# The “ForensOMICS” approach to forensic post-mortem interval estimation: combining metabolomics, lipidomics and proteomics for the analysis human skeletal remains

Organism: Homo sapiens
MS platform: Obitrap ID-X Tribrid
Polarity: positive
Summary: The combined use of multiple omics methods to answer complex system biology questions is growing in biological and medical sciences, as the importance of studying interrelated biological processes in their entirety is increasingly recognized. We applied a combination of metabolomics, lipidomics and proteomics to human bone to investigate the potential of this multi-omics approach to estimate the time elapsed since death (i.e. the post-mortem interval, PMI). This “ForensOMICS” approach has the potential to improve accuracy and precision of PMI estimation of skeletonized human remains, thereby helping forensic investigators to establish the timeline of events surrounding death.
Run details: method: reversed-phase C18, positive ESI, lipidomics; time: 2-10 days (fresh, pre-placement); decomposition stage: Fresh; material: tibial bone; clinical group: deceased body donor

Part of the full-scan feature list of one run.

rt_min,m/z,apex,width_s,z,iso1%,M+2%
10.47,984.817,8.5e5,5,-,-,-
10.48,710.632,3.7e6,7,1,42,16
10.48,699.597,2.3e6,5,1,44,-
10.48,672.628,1.5e6,4,-,-,-
10.48,731.962,1.1e6,11,-,-,-
10.49,829.729,4.0e6,11,1,56,-
10.49,840.729,2.1e6,4,1,51,31
10.49,868.759,1.6e6,8,-,-,-
10.49,753.975,1.6e6,13,-,-,-
10.49,866.600,1.4e6,3,-,-,-
10.49,968.167,1.3e6,9,-,-,-
10.49,924.642,1.1e6,21,-,-,-
10.49,990.181,1.1e6,5,-,-,-
10.49,881.118,1.1e6,25,-,-,-
10.49,988.854,1.1e6,11,1,66,-
10.49,888.614,9.4e5,16,-,-,-
10.49,873.776,8.4e5,8,-,-,-
10.49,903.132,7.8e5,8,-,-,-
10.49,823.077,7.7e5,39,-,-,-
10.49,996.872,7.6e5,12,-,-,-
10.49,599.381,7.3e5,10,-,-,-
10.49,845.089,7.1e5,13,-,-,-
10.49,987.842,6.9e5,20,-,-,-
10.52,370.356,7.0e5,13,-,-,-
10.53,895.781,2.6e6,11,1,43,-
10.53,367.337,2.4e6,6,1,25,-
10.53,869.764,1.1e6,7,1,51,-
10.53,647.577,1.1e6,5,-,-,-
10.54,369.353,1.9e6,6,-,-,-
10.54,810.719,1.1e6,5,1,62,-
10.54,672.492,7.1e5,17,-,-,-
10.54,843.706,6.9e5,5,-,-,-
10.55,900.766,1.0e6,11,-,-,-
10.55,953.649,7.2e5,14,-,-,-
10.55,754.476,7.0e5,4,-,-,-
10.56,845.723,1.9e6,15,-,-,-
10.57,1055.298,2.9e6,4,1,81,55
10.57,1054.297,2.2e6,5,-,-,-
10.57,922.803,1.9e6,11,1,48,-
10.57,965.718,1.6e6,5,-,-,-
